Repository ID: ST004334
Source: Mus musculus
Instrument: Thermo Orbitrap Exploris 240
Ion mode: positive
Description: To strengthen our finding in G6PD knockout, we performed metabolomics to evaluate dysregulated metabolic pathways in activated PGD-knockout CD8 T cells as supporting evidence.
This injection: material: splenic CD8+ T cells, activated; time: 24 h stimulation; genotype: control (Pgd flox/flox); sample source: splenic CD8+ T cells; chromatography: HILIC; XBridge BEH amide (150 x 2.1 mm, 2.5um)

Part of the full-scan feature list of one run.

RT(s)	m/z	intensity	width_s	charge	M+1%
141	546.400	9.6e5	6	1	27
141	780.571	9.3e5	7	1	51
142	391.285	5.5e7	6	1	27
142	436.343	2.8e7	7	1	29
142	464.374	5.3e6	6	1	29
142	139.123	5.2e6	25	-	-
142	554.177	4.4e6	5	1	48
142	407.386	4.1e6	6	1	22
142	582.208	2.9e6	6	1	47
142	279.159	2.4e6	8	1	15
142	538.445	1.9e6	6	1	28
142	480.158	1.1e6	5	1	33
142	379.355	8.0e5	6	1	19
142	398.363	7.1e5	7	1	25
142	798.590	6.9e5	4	1	50
142	393.370	6.7e5	6	1	14
143	340.358	4.9e6	6	1	24
143	463.132	2.6e6	5	1	36
143	508.189	2.5e6	6	1	38
143	336.313	2.4e7	6	1	20
143	326.342	3.5e6	6	1	19
143	371.102	2.8e6	8	1	24
143	351.324	2.5e6	5	1	14
143	445.121	1.7e6	6	1	30
143	246.152	9.9e5	5	-	-
144	389.113	2.5e6	5	1	25
144	288.269	1.0e6	6	1	18
144	434.171	8.7e5	5	1	20
144	167.055	7.0e5	6	-	-
145	312.327	6.1e6	7	1	21
145	260.238	5.7e6	6	1	18
145	430.244	3.5e6	5	1	20
145	298.311	3.4e6	6	1	18
145	297.083	2.0e6	6	-	-
145	223.064	1.2e6	7	-	-
145	269.248	6.8e5	6	-	-
146	355.065	3.9e6	6	1	19
146	286.202	1.1e6	5	1	9
146	269.175	8.3e5	6	-	-
146	266.284	8.1e5	5	1	10
146	253.180	7.8e5	5	1	9
146	206.190	6.9e5	6	-	-
147	284.295	3.1e6	6	1	16
147	227.201	1.1e6	6	1	7
147	270.279	9.7e5	6	1	11
148	401.342	1.2e6	5	1	26
149	151.097	3.3e6	6	1	4
149	338.342	2.2e6	7	1	19
149	280.250	1.8e6	6	1	9
149	378.358	8.2e5	7	1	15
150	238.090	4.7e6	5	1	10
150	232.206	1.7e6	6	1	10
150	377.327	1.2e6	5	1	16
150	300.217	1.1e6	5	-	-
151	356.353	1.2e6	5	1	17
151	234.185	1.1e6	6	-	-
151	422.385	8.4e5	6	1	24
151	364.343	8.0e5	7	1	16
151	363.311	8.0e5	6	1	18
151	494.406	7.3e5	8	1	23
152	438.380	4.5e6	5	1	24
152	452.395	3.1e6	5	1	26
152	380.337	1.9e6	5	1	18
152	394.353	1.8e6	5	1	18
152	408.369	1.8e6	6	1	18
152	466.411	1.2e6	5	1	24
152	538.432	1.1e6	5	1	27
153	424.364	3.8e6	5	1	23
153	680.481	1.4e6	7	1	44
153	582.458	1.1e6	5	1	33
153	444.332	8.3e5	5	1	29
153	524.453	8.0e5	5	1	31
154	460.269	9.1e7	7	1	29
154	432.238	3.2e7	6	1	27
154	415.212	2.5e7	6	1	26
154	473.265	6.1e6	7	1	27
154	482.406	5.5e6	6	1	26
154	496.421	4.1e6	6	1	28
154	846.443	2.0e6	4	1	53
154	352.307	1.6e6	6	1	18
154	510.437	1.2e6	6	1	31
154	529.328	1.0e6	7	1	33
154	172.170	8.6e5	5	-	-
155	488.301	9.5e6	7	1	32
155	468.390	4.7e6	5	1	26
155	195.123	4.2e6	48	-	-
155	514.317	2.7e6	7	1	32
155	571.338	1.2e6	6	1	32
156	526.432	5.2e6	5	1	30
156	540.448	4.3e6	6	1	31
156	404.207	1.2e6	5	1	23
156	387.181	1.1e6	5	1	26
156	517.331	8.6e5	5	-	-
157	532.385	1.2e6	5	1	28
157	242.211	6.7e5	5	-	-
159	316.212	1.1e7	6	1	17
159	512.416	4.6e6	5	1	29
159	570.458	3.0e6	6	1	30
159	584.474	2.9e6	5	1	35
159	219.138	2.2e6	5	1	14
159	380.164	1.3e6	6	1	18
159	186.149	8.1e5	6	-	-
161	219.187	2.0e6	5	1	8
161	172.133	1.2e6	5	-	-
162	556.442	3.1e6	6	1	30
162	628.500	1.9e6	6	1	33
162	614.484	1.6e6	6	1	34
162	576.411	9.8e5	5	1	29
162	288.290	9.4e5	4	1	14
163	600.469	3.6e6	5	1	35
163	122.096	2.7e6	14	-	-
163	643.226	2.3e6	5	1	33
163	672.526	1.9e6	5	1	37
163	476.265	1.5e6	6	1	26
163	620.437	1.4e6	5	1	36
163	658.510	1.1e6	5	1	32
164	243.183	1.0e6	4	2	25
164	331.109	7.1e5	7	1	16
165	644.495	2.2e6	5	1	36
165	664.463	1.2e6	5	1	34
165	716.552	1.0e6	5	1	37
166	139.123	5.3e6	12	-	-
166	122.096	4.6e6	5	1	7
166	688.521	1.4e6	5	1	37
166	708.490	9.8e5	5	1	37
167	309.127	6.5e7	8	1	17
167	157.134	6.8e6	47	-	-
167	382.216	2.3e6	4	1	19
167	367.180	1.8e6	7	1	18
167	210.196	1.7e6	20	1	11
167	680.481	1.4e6	8	1	48
167	617.246	1.4e6	4	-	-
167	774.544	1.3e6	4	1	50
167	752.517	7.5e5	5	1	41
168	748.529	3.6e6	4	1	46
168	724.529	3.3e6	6	1	44
168	187.144	3.3e6	5	1	8
168	750.544	2.9e6	5	1	49
168	790.539	2.7e6	5	1	53
168	792.555	2.5e6	8	1	47
168	354.185	2.2e6	5	-	-
168	176.074	1.4e6	13	-	-
168	752.560	1.3e6	7	1	46
168	902.576	1.1e6	3	1	52
168	776.558	1.0e6	4	1	44
168	904.591	8.7e5	4	1	49
169	766.540	3.8e6	7	1	49
169	764.524	2.8e6	6	1	47
170	740.524	2.2e6	12	1	49
170	528.181	1.6e6	5	1	27
170	573.239	1.0e6	4	1	28
170	281.096	7.3e5	5	-	-
171	782.570	5.0e7	5	1	49
171	808.585	3.8e7	5	1	49
171	784.583	3.0e7	6	1	40
171	810.599	2.9e7	7	1	45
171	732.555	2.8e7	6	1	44
171	758.571	2.7e7	6	1	46
171	806.571	2.1e7	5	1	50
171	706.539	1.6e7	6	1	40
171	524.372	1.2e7	5	1	29
171	834.601	1.1e7	5	1	49
171	832.586	1.0e7	5	1	54
171	180.102	9.6e6	5	1	11
171	780.556	6.9e6	6	1	51
171	836.617	6.5e6	8	1	49
171	730.540	5.6e6	5	1	42
171	756.556	5.5e6	5	1	47
171	704.524	5.3e6	5	1	41
171	522.356	4.9e6	5	1	28
171	858.602	4.5e6	6	1	53
171	258.279	4.1e6	4	1	17
171	768.556	3.9e6	23	1	46
171	678.508	3.4e6	5	1	39
171	754.540	3.2e6	5	1	49
171	768.591	2.6e6	6	1	49
171	860.617	2.5e6	5	1	50
171	856.586	2.4e6	6	1	53
171	830.571	2.4e6	6	1	50
171	794.607	2.3e6	5	1	52
171	886.633	2.1e6	5	1	57
171	718.540	2.0e6	5	1	37
171	796.586	1.8e6	6	1	57
171	804.555	1.8e6	5	1	48
171	794.571	1.6e6	6	1	51
171	792.592	1.5e6	5	1	50
171	720.556	1.4e6	8	1	43
171	772.587	1.4e6	8	1	48
171	744.556	1.4e6	6	1	52
171	778.540	1.4e6	5	1	42
171	882.602	1.2e6	6	1	53
171	854.571	1.2e6	5	1	55
171	862.633	1.2e6	8	1	54
171	884.618	1.0e6	5	1	64
171	766.575	1.0e6	5	1	46
171	692.524	9.4e5	5	1	42
171	544.340	9.0e5	5	1	24
171	822.602	8.2e5	6	1	52
171	482.325	8.2e5	5	1	22
171	202.078	7.8e5	167	-	-
171	701.561	7.0e5	5	1	43
171	820.586	6.9e5	5	1	51
172	760.585	3.1e7	24	1	44
172	786.600	1.2e7	24	1	41
172	496.340	1.2e7	6	1	27
172	746.572	3.4e6	8	1	45
172	703.577	3.0e6	6	1	41
172	510.356	7.7e5	5	1	23
174	300.202	2.4e6	11	1	12
174	144.982	1.6e6	9	-	-
174	344.228	1.4e6	12	1	14
175	195.123	7.2e6	9	-	-
175	239.149	5.3e6	11	1	10
175	256.175	1.2e6	11	1	10
175	135.102	8.3e5	12	-	-
175	146.980	6.9e5	8	-	-
178	139.123	3.8e6	3	-	-
179	132.102	1.3e6	77	1	5
180	240.181	1.1e6	9	1	9
180	284.207	1.0e6	9	1	12
181	139.123	1.0e7	4	1	8
181	157.134	1.0e7	6	1	9
181	180.102	4.9e6	9	-	-
181	185.165	2.6e6	6	1	9
181	210.196	2.1e6	6	1	10
181	184.181	1.6e6	7	1	8
181	159.149	1.6e6	8	1	6
181	167.154	1.3e6	6	1	9
181	182.165	1.1e6	6	1	9
181	488.301	9.4e5	8	1	30
181	382.216	9.0e5	5	1	15
181	183.149	7.7e5	6	-	-
181	573.239	7.7e5	9	1	28
181	141.139	7.6e5	7	-	-
182	460.270	1.7e6	10	1	28
183	367.180	1.4e6	19	1	16
184	496.340	4.4e6	8	1	27
184	522.356	9.6e5	10	-	-
185	735.574	3.2e6	25	1	48
185	788.613	2.0e6	26	1	36
185	258.279	1.4e6	14	1	14
185	746.606	1.2e6	24	-	-
185	311.123	1.1e6	18	-	-
185	763.596	1.1e6	25	-	-
186	473.265	6.9e5	10	1	31
187	156.138	2.8e6	26	1	8
188	270.316	1.2e7	14	1	19
188	180.102	8.5e6	12	-	-
188	703.576	2.9e6	14	1	41
188	192.102	1.9e6	14	1	10
188	194.081	7.5e5	11	1	11
189	176.074	1.7e6	11	1	7
190	360.363	1.0e6	10	1	29
192	123.055	1.4e6	7	1	4
193	332.331	6.5e6	10	1	24
194	139.123	2.9e6	3	-	-
195	304.300	2.6e6	32	1	21
198	139.123	1.8e7	14	1	9
198	157.134	1.4e7	12	1	8
198	185.165	4.2e6	22	1	9
198	210.197	3.4e6	21	1	11
198	184.181	2.9e6	13	1	7
198	159.149	2.5e6	13	1	7
198	167.154	2.2e6	22	1	7
198	182.165	1.8e6	21	1	8
198	141.139	1.4e6	12	-	-
198	183.149	1.4e6	20	1	8
205	200.237	7.3e6	15	-	-
206	122.096	2.3e6	11	-	-
211	157.134	1.2e7	8	-	-
211	184.181	2.4e6	13	-	-
211	159.149	2.1e6	9	-	-
211	141.139	1.2e6	12	-	-
211	132.102	1.1e6	4	-	-
213	122.096	3.2e6	7	-	-
214	200.237	1.3e7	9	1	15
214	164.143	1.4e6	15	-	-
218	157.134	6.8e6	5	-	-
218	164.143	1.5e6	5	-	-
218	132.102	1.0e6	6	-	-
219	122.096	3.9e6	8	-	-
219	150.128	1.5e6	18	-	-
219	178.159	1.3e6	18	-	-
219	136.112	8.5e5	18	-	-
228	139.123	1.9e7	7	1	8
228	157.134	1.3e7	10	1	8
228	185.165	4.0e6	9	1	8
228	210.197	3.7e6	7	1	11
228	184.181	2.8e6	9	1	7
228	284.207	2.4e6	40	1	11
228	240.181	2.3e6	39	1	8
228	159.149	2.3e6	10	-	-
228	182.165	1.7e6	7	-	-
228	141.139	1.6e6	9	-	-
228	183.149	1.5e6	9	1	6
228	132.102	1.3e6	15	-	-
228	328.233	1.1e6	39	1	13
228	382.216	6.8e5	5	1	18
229	167.154	2.7e6	9	1	8
229	183.162	8.7e5	9	1	6
230	122.096	7.6e6	11	1	8
230	150.128	2.7e6	18	1	8
230	164.143	2.6e6	19	1	10
230	136.112	1.6e6	11	1	6
232	178.159	2.0e6	15	1	9
235	238.090	3.6e6	7	1	12
235	300.217	1.1e6	8	1	15
237	122.096	5.8e6	5	-	-
237	380.164	3.1e6	4	1	17
237	240.181	1.7e6	5	-	-
237	136.112	1.3e6	6	-	-
238	157.134	9.7e6	4	1	8
238	210.197	2.7e6	4	1	10
238	382.216	2.4e6	3	-	-
238	335.106	1.4e6	4	1	16
238	182.165	1.2e6	4	-	-
238	183.149	9.6e5	4	-	-
238	140.126	9.4e5	4	-	-
238	408.195	9.1e5	3	-	-
239	309.127	7.7e7	4	1	17
239	766.540	2.9e6	6	1	52
239	367.180	2.5e6	4	1	19
239	724.529	2.4e6	5	1	47
239	764.524	2.0e6	5	1	47
239	792.555	2.0e6	5	1	48
239	750.545	1.7e6	5	1	47
239	249.135	1.6e6	5	-	-
239	748.529	1.6e6	5	1	50
239	752.561	1.5e6	5	1	52
239	794.570	1.4e6	6	1	47
239	190.090	1.1e6	5	-	-
239	790.539	1.1e6	5	1	57
240	808.585	1.8e7	5	1	48
240	806.571	7.6e6	5	1	54
240	834.601	6.6e6	5	1	51
240	836.616	6.2e6	5	1	48
240	768.555	5.5e6	6	1	47
240	832.586	3.8e6	5	1	54
240	176.074	2.6e6	18	1	7
240	740.524	2.4e6	6	1	45
240	794.607	1.8e6	5	1	47
240	858.602	1.5e6	5	1	56
240	796.586	1.4e6	6	1	53
240	860.617	1.4e6	5	1	52
240	886.633	1.4e6	5	1	55
240	138.091	1.3e6	5	-	-
240	862.633	1.0e6	5	1	57
240	864.649	1.0e6	6	1	56
240	792.591	8.0e5	5	1	56
240	189.058	7.5e5	4	-	-
240	243.088	7.4e5	4	-	-
240	782.570	2.4e7	6	1	49
240	810.600	2.4e7	6	1	48
240	784.584	2.0e7	5	1	44
240	838.632	3.3e6	6	1	52
240	780.556	2.1e6	6	1	49
240	768.590	1.9e6	6	1	47
240	754.540	9.8e5	6	1	49
240	796.622	8.7e5	6	1	48
240	798.601	7.1e5	6	1	45
241	786.600	1.8e7	7	1	44
241	756.556	2.3e6	6	1	47
241	772.587	1.4e6	6	1	47
241	744.556	9.7e5	9	1	52
243	760.585	4.6e7	7	1	46
243	758.571	2.0e7	6	1	47
243	200.237	1.8e7	11	1	14
243	746.572	3.8e6	7	1	48
243	730.540	2.6e6	5	1	45
243	774.602	1.2e6	12	1	52
244	732.555	2.3e7	6	1	46
244	746.606	2.4e6	14	1	46
244	123.055	2.1e6	4	-	-
244	718.540	1.2e6	8	1	45
245	734.568	1.8e7	12	1	38
245	704.524	2.5e6	8	1	46
245	720.556	1.9e6	11	1	43
246	706.539	1.4e7	10	1	43
246	258.279	4.0e6	6	1	15
247	200.237	2.3e7	35	1	14
248	367.180	1.4e6	13	1	17
248	692.524	6.8e5	9	1	43
249	123.055	1.2e7	5	1	6
250	678.508	2.1e6	8	1	39
250	904.591	1.5e6	16	1	54
250	902.576	8.7e5	14	1	52
252	836.544	8.8e5	17	1	51
256	703.575	9.7e5	13	1	43
257	195.123	5.1e6	9	1	8
259	151.096	9.5e5	44	1	5
260	315.144	7.8e5	8	1	14
262	270.316	2.6e6	23	1	19
263	239.149	3.0e6	21	-	-
263	256.175	6.9e5	26	1	8
264	139.123	1.9e6	10	-	-
268	298.097	2.0e6	13	1	23
268	240.180	1.1e6	38	1	9
270	170.081	1.3e6	30	-	-
272	284.207	7.2e5	30	1	10
273	157.133	2.6e6	33	1	8
